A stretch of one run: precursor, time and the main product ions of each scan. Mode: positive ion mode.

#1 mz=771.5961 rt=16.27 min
[146.9817, 8]; [184.0731, 100]; [185.0747, 10]; [186.0775, 5]; [575.5063, 3]; [597.4856, 7]; [598.4846, 3]; [721.4780, 4]; [722.4796, 2]; [729.4881, 2]; [754.5347, 4]; [755.5380, 4]; [758.5670, 21]; [759.5712, 13]; [760.5698, 3]; [767.5745, 12]; [768.5764, 11]; [769.5715, 6]; [771.5864, 3]

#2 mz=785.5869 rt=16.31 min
[125.0001, 3]; [146.9819, 3]; [184.0742, 100]; [185.0767, 5]; [781.5508, 3]; [782.5638, 6]; [783.5683, 4]; [785.5860, 12]

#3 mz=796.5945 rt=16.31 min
[124.9994, 4]; [146.9814, 18]; [184.0731, 100]; [185.0776, 5]; [186.0750, 3]; [195.0016, 4]; [265.2502, 4]; [268.2725, 4]; [597.4778, 7]; [605.5506, 19]; [606.5540, 10]; [607.5456, 4]; [728.5308, 3]; [758.5719, 8]; [780.5492, 14]; [781.5569, 16]; [782.5427, 4]; [792.5972, 4]; [793.5808, 5]; [794.5009, 4]; [794.5944, 13]; [796.5998, 12]

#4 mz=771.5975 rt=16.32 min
[125.0000, 5]; [146.9822, 12]; [184.0735, 100]; [185.0766, 8]; [186.0778, 3]; [597.4875, 3]; [754.5279, 4]; [755.5332, 2]; [758.5688, 19]; [759.5709, 10]; [760.5724, 4]; [766.5732, 3]; [767.5728, 13]; [768.5833, 11]; [769.5858, 4]; [771.5953, 3]

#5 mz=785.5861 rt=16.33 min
[124.9999, 3]; [146.9819, 3]; [184.0744, 100]; [185.0765, 6]; [781.5535, 3]; [782.5659, 6]; [783.5685, 3]; [785.5867, 12]

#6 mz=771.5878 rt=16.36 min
[124.9992, 3]; [146.9807, 8]; [184.0735, 100]; [185.0766, 12]; [186.0783, 3]; [575.5016, 3]; [597.4851, 5]; [598.4874, 2]; [627.5327, 3]; [721.4775, 3]; [754.5258, 2]; [758.5670, 22]; [759.5715, 9]; [760.5772, 4]; [766.5710, 3]; [767.5760, 17]; [768.5742, 11]; [769.5721, 5]

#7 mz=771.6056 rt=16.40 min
[125.0003, 2]; [146.9825, 8]; [184.0738, 100]; [185.0771, 11]; [186.0782, 5]; [597.4846, 2]; [627.5319, 4]; [754.5341, 2]; [758.5699, 17]; [759.5749, 5]; [766.5728, 3]; [767.5761, 17]; [768.5790, 12]; [769.5778, 4]

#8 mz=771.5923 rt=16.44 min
[124.9993, 3]; [146.9818, 11]; [184.0736, 100]; [185.0756, 11]; [186.0774, 5]; [575.5020, 3]; [597.4856, 3]; [598.4780, 2]; [627.5278, 4]; [628.5305, 3]; [721.4709, 2]; [754.5296, 4]; [758.5642, 13]; [759.5694, 7]; [766.5714, 3]; [767.5745, 22]; [768.5757, 12]; [769.5747, 5]

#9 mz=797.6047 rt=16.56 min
[124.9996, 4]; [146.9816, 11]; [184.0737, 100]; [185.0754, 7]; [195.0044, 2]; [605.5509, 7]; [606.5486, 4]; [653.5471, 4]; [729.5182, 2]; [758.5705, 2]; [780.5486, 6]; [781.5488, 4]; [784.5788, 6]; [785.5773, 5]; [788.5596, 3]; [793.5878, 5]; [794.5851, 4]; [795.5870, 2]; [797.6061, 12]

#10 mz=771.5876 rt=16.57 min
[125.0005, 5]; [146.9814, 7]; [184.0740, 100]; [185.0759, 11]; [186.0781, 3]; [627.5298, 4]; [628.5276, 2]; [754.5392, 3]; [758.5663, 8]; [759.5705, 4]; [766.5693, 3]; [767.5782, 25]; [768.5792, 18]; [769.5784, 7]; [771.5922, 2]

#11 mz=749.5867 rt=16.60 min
[95.0883, 5]; [124.9980, 6]; [146.9828, 4]; [147.1164, 4]; [164.0043, 4]; [184.0723, 100]; [185.0751, 10]; [186.0761, 5]; [279.2629, 5]; [364.2581, 5]; [387.2953, 6]; [605.5466, 8]; [606.5536, 10]; [607.5564, 5]; [609.5200, 6]; [611.5306, 12]; [720.5601, 4]; [728.5015, 5]; [745.5831, 14]; [746.5895, 13]; [747.5759, 6]; [749.5851, 18]

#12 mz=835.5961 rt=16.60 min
[109.0985, 6]; [120.9684, 7]; [146.9827, 31]; [184.0720, 100]; [185.0787, 12]; [207.9952, 22]; [341.3047, 7]; [597.4775, 6]; [627.5225, 10]; [628.5311, 6]; [649.5118, 6]; [650.5019, 6]; [651.5296, 13]; [653.5445, 17]; [654.5405, 5]; [747.4892, 7]; [780.5554, 6]; [806.5490, 6]; [823.5126, 5]; [831.5701, 11]; [832.5630, 6]; [835.5930, 26]

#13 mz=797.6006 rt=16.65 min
[124.9999, 5]; [146.9810, 7]; [184.0732, 100]; [185.0746, 11]; [605.5469, 3]; [623.4942, 3]; [780.5441, 4]; [781.5532, 3]; [784.5739, 6]; [785.5887, 3]; [786.5907, 2]; [793.5932, 8]; [794.5881, 6]; [797.5996, 12]

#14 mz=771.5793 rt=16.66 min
[124.9993, 3]; [146.9814, 6]; [184.0729, 100]; [185.0763, 18]; [186.0783, 3]; [627.5261, 2]; [628.5303, 2]; [754.5334, 5]; [758.5639, 8]; [759.5655, 5]; [766.5671, 3]; [767.5738, 29]; [768.5738, 17]; [769.5751, 5]

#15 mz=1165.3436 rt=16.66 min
[146.9791, 25]; [184.0732, 100]; [198.0900, 11]; [597.4813, 8]; [598.4825, 9]; [721.4723, 12]; [729.4753, 10]; [730.4771, 11]; [747.4988, 9]; [755.5530, 9]; [758.5614, 21]; [759.5677, 10]; [766.5743, 19]; [780.5488, 31]; [781.5511, 17]; [782.5718, 13]; [784.5820, 16]; [788.5453, 33]; [789.5488, 11]; [806.5563, 25]; [807.5725, 10]; [808.5726, 10]

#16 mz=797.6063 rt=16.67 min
[124.9996, 4]; [146.9816, 6]; [184.0739, 100]; [185.0765, 14]; [186.0779, 3]; [605.5421, 2]; [780.5502, 3]; [784.5865, 3]; [793.5955, 9]; [794.5931, 7]; [795.5948, 2]; [797.6091, 10]

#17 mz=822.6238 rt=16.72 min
[104.1044, 5]; [124.9972, 6]; [146.9809, 13]; [184.0730, 100]; [185.0748, 4]; [186.0736, 4]; [198.9727, 7]; [550.4916, 5]; [571.4759, 6]; [623.4973, 4]; [695.4548, 3]; [754.5399, 9]; [755.5402, 4]; [780.5457, 3]; [788.5547, 5]; [789.5520, 3]; [806.5585, 5]; [818.5782, 12]; [819.6025, 29]; [820.4961, 3]; [820.6139, 9]; [822.6195, 23]

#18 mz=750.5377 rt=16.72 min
[117.0707, 4]; [119.0863, 5]; [121.0985, 3]; [146.9827, 11]; [184.0723, 100]; [185.0752, 4]; [186.0738, 5]; [361.2685, 5]; [363.2864, 6]; [364.2567, 4]; [549.4869, 4]; [571.4713, 5]; [605.5472, 5]; [606.5540, 4]; [611.5330, 8]; [612.5401, 3]; [695.4549, 4]; [742.5372, 3]; [746.5668, 6]; [747.5713, 3]; [748.5806, 35]; [748.7087, 3]

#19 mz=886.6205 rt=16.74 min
[146.9809, 10]; [184.0727, 100]; [185.0750, 13]; [605.5460, 9]; [635.5006, 7]; [754.5368, 6]; [759.4931, 5]; [780.5524, 6]; [781.5416, 6]; [785.5809, 9]; [815.5593, 5]; [819.5820, 5]; [822.5424, 6]; [882.5080, 6]; [886.6229, 22]

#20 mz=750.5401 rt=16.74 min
[121.0997, 3]; [124.9978, 3]; [146.9808, 14]; [149.1297, 3]; [164.0044, 4]; [184.0726, 100]; [185.0745, 6]; [330.2701, 4]; [390.2665, 4]; [549.4842, 4]; [571.4768, 4]; [605.5448, 6]; [606.5432, 6]; [607.5490, 3]; [611.5341, 6]; [612.5297, 4]; [695.4600, 4]; [742.5382, 5]; [746.5888, 5]; [747.5637, 3]; [748.5776, 37]; [750.5476, 9]

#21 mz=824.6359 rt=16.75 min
[146.9822, 13]; [184.0722, 100]; [185.0750, 4]; [186.0739, 4]; [549.4865, 6]; [571.4673, 7]; [623.4982, 3]; [695.4637, 6]; [754.5280, 6]; [755.5418, 4]; [766.5810, 6]; [780.5427, 5]; [781.5539, 6]; [788.5630, 4]; [806.5730, 5]; [820.5230, 4]; [820.5884, 6]; [821.5139, 4]; [821.6054, 3]; [822.5252, 11]; [822.6245, 15]

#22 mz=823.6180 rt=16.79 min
[124.9977, 7]; [146.9799, 11]; [184.0730, 100]; [185.0772, 4]; [550.4839, 3]; [571.4681, 3]; [601.5178, 3]; [623.5015, 3]; [695.4609, 3]; [721.5032, 3]; [754.5289, 5]; [756.5405, 3]; [806.5585, 5]; [807.5818, 4]; [819.5996, 4]; [820.5355, 5]; [820.6039, 6]; [821.5391, 5]; [823.6288, 16]

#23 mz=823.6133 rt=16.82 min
[124.9986, 4]; [146.9826, 9]; [184.0738, 100]; [185.0738, 8]; [549.4984, 3]; [571.4651, 2]; [754.5290, 4]; [755.5380, 5]; [806.5420, 2]; [807.5566, 5]; [812.5273, 3]; [819.5889, 6]; [820.5253, 6]; [820.5764, 5]; [821.5340, 7]; [821.6042, 5]; [823.6152, 14]

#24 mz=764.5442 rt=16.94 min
[124.9996, 4]; [184.0737, 100]; [185.0751, 6]; [186.0788, 2]; [341.3039, 6]; [577.5145, 7]; [578.5209, 5]; [627.5333, 15]; [628.5386, 2]; [760.5742, 6]; [761.5824, 3]; [762.5884, 2]

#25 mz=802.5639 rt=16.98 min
[146.9814, 47]; [184.0721, 100]; [185.0784, 11]; [478.3276, 5]; [491.2443, 5]; [601.5167, 12]; [623.4946, 18]; [747.4937, 15]; [768.5817, 6]; [784.5891, 9]; [785.5800, 5]; [790.5527, 7]; [791.5606, 7]; [794.6080, 8]; [795.6045, 6]; [796.6052, 5]; [797.5964, 7]; [798.6108, 8]; [799.5474, 10]; [800.5515, 5]; [800.6074, 5]; [802.5670, 8]

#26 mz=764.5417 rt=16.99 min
[124.9995, 3]; [146.9809, 2]; [184.0725, 100]; [185.0742, 5]; [577.5125, 7]; [578.5195, 3]; [627.5306, 9]; [760.5730, 4]; [762.5804, 2]

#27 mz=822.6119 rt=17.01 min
[104.1069, 6]; [146.9799, 26]; [184.0717, 100]; [185.0760, 15]; [491.2386, 4]; [571.4677, 6]; [572.4598, 5]; [623.4977, 5]; [635.5113, 6]; [695.4512, 4]; [754.5322, 5]; [755.5358, 6]; [769.5642, 6]; [790.5586, 6]; [806.5629, 7]; [807.5543, 8]; [808.5500, 4]; [818.5801, 15]; [819.5950, 17]; [820.5111, 11]; [820.6076, 10]; [822.6136, 19]

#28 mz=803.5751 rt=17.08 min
[146.9819, 89]; [184.0734, 100]; [601.5195, 31]; [622.4953, 11]; [623.5008, 72]; [624.5063, 18]; [719.4658, 11]; [731.4818, 30]; [743.5038, 11]; [746.4689, 11]; [747.4942, 40]; [748.4927, 21]; [757.5020, 16]; [758.5112, 11]; [768.5825, 11]; [790.5735, 43]; [791.5823, 20]; [792.5746, 15]; [794.6090, 28]; [795.6079, 10]; [796.5203, 11]; [800.6108, 13]

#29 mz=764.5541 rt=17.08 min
[124.9993, 6]; [184.0742, 100]; [185.0762, 3]; [577.5218, 4]; [578.5269, 3]; [627.5345, 3]; [760.5762, 4]; [764.5538, 2]

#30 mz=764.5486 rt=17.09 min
[124.9995, 3]; [184.0736, 100]; [577.5179, 4]; [627.5275, 3]; [760.5761, 3]; [761.5781, 2]

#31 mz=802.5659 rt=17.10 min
[146.9810, 70]; [184.0741, 100]; [185.0753, 27]; [491.2400, 17]; [601.5165, 37]; [623.4969, 43]; [634.5077, 19]; [657.5454, 13]; [747.4849, 20]; [780.5645, 31]; [790.5717, 19]; [791.5677, 31]; [792.5739, 21]; [795.6146, 14]; [796.5555, 13]; [797.4944, 17]; [798.6213, 28]; [799.5281, 21]; [799.6290, 15]; [800.5558, 22]; [800.6113, 25]; [802.5713, 49]

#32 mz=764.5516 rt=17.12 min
[124.9990, 4]; [184.0736, 100]; [185.0742, 3]; [577.5166, 5]; [578.5158, 3]; [627.5267, 3]; [760.5749, 2]; [761.5722, 2]

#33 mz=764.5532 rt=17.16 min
[125.0020, 4]; [146.9803, 3]; [184.0739, 100]; [185.0764, 6]; [577.5182, 5]; [627.5363, 4]; [760.5773, 4]; [761.5811, 3]; [764.5550, 5]

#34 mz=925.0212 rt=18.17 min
[677.9744, 6]; [789.9871, 4]; [922.0112, 100]; [923.0176, 47]

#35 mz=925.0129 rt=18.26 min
[677.9748, 7]; [789.9840, 5]; [922.0100, 100]; [922.1451, 5]; [923.0162, 35]

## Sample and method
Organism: Homo sapiens
Instrument: maXis
Preparation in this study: Tissue sections extracted with ethyl acetate:methanol:water 2:2:1 (1 ml/g), dried, analysed by LC-MS/MS on a maXis high-resolution QTOF.
Run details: clinical group: cystic fibrosis; extract: ethyl acetate:methanol:water 2:2:1; material: lung tissue
Title: Cystic Fibrosis Human lung tissue
Keywords: cystic fibrosis, human tissue, lung
Accession: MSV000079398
